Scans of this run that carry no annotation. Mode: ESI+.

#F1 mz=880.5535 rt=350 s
# Ion m/z  intensity
184.0734  999
880.5546  326
86.0970  105
125.0000  45

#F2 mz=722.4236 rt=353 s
# Ion m/z  intensity
184.0734  999
722.4231  328
86.0970  101
125.0000  41

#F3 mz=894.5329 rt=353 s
# Ion m/z  intensity
184.0734  999
894.5379  305
86.0970  102
125.0001  43

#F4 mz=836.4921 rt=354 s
# Ion m/z  intensity
184.0732  999
71.0011  265
836.4958  186
86.0971  134
70.9968  98
723.8622  54
125.0000  46

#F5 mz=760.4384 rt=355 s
# Ion m/z  intensity
184.0734  999
185.0771  162
86.0970  144
125.0004  51
743.4299  50

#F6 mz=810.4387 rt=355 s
# Ion m/z  intensity
184.0734  999
86.0970  149

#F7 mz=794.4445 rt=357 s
# Ion m/z  intensity
184.0733  999
794.4433  200
86.0971  124

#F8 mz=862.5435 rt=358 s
# Ion m/z  intensity
184.0734  999
862.5413  318
86.0970  111
124.9999  50
844.5317  40

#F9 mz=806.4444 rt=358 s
# Ion m/z  intensity
184.0734  999
806.4485  218
86.0970  144
125.0002  69

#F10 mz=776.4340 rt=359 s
# Ion m/z  intensity
184.0733  999
776.4337  265
86.0970  112
124.9999  41

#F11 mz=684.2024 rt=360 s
# Ion m/z  intensity
184.0733  999
684.1976  245
565.3543  88
531.3109  81
199.7867  77
359.0292  76
240.8586  67
79.0394  61
137.9125  58
66.0972  53
53.0083  50

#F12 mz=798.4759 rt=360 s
# Ion m/z  intensity
184.0734  999
798.4791  240
86.0970  111

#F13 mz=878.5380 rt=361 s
# Ion m/z  intensity
184.0733  999
878.5388  326
86.0970  102
124.9999  41

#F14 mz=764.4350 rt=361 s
# Ion m/z  intensity
184.0733  999
764.4373  161
86.0970  115
71.0630  81
125.0001  44

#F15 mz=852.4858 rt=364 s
# Ion m/z  intensity
184.0734  999
71.1055  312
852.4971  306
723.7498  58
86.0971  56
125.0000  46

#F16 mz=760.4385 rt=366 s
# Ion m/z  intensity
184.0734  999
86.0969  124
185.0767  103
125.0002  52

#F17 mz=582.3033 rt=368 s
# Ion m/z  intensity
184.0735  999
582.3003  373
70.9933  175
86.0972  110
70.9975  49

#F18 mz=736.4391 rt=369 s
# Ion m/z  intensity
184.0733  999
736.4377  216
86.0970  104
718.4272  49
125.0001  46

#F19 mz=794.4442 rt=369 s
# Ion m/z  intensity
184.0733  999
794.4432  169
86.0971  101
125.0002  47
776.4402  46

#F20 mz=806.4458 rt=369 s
# Ion m/z  intensity
184.0733  999
806.4492  132
86.0971  118
125.0001  67

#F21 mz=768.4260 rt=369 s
# Ion m/z  intensity
184.0733  999
768.4274  114
86.0972  105
723.9392  65

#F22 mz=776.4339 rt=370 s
# Ion m/z  intensity
184.0734  999
776.4339  236
86.0970  117
124.9999  52

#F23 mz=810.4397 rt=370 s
# Ion m/z  intensity
184.0734  999
86.0971  115

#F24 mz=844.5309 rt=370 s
# Ion m/z  intensity
184.0733  999
844.5319  188
86.0971  151

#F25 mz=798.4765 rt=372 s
# Ion m/z  intensity
184.0733  999
798.4790  258
86.0971  115

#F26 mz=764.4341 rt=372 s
# Ion m/z  intensity
184.0734  999
764.4360  206
86.0970  135
125.0003  55

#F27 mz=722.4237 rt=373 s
# Ion m/z  intensity
184.0735  999
722.4232  315
86.0970  101

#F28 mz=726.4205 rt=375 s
# Ion m/z  intensity
184.0735  999
86.0971  155
543.3295  120

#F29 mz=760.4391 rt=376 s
# Ion m/z  intensity
184.0734  999
185.0769  156
86.0970  137
125.0004  63

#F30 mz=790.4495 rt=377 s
# Ion m/z  intensity
184.0733  999
790.4452  204
86.0969  150
124.9998  55

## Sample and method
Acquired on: Q Exactive
Preparation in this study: Mouse whole brain chloroform lipid extract diluted 3x; reverse phase LC, Q Exactive, positive electrospray, MS/MS with inclusion list at several collision energies.
Run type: standard
Method: reverse phase LC, Q Exactive, positive mode
Material: lipid standard mix
Data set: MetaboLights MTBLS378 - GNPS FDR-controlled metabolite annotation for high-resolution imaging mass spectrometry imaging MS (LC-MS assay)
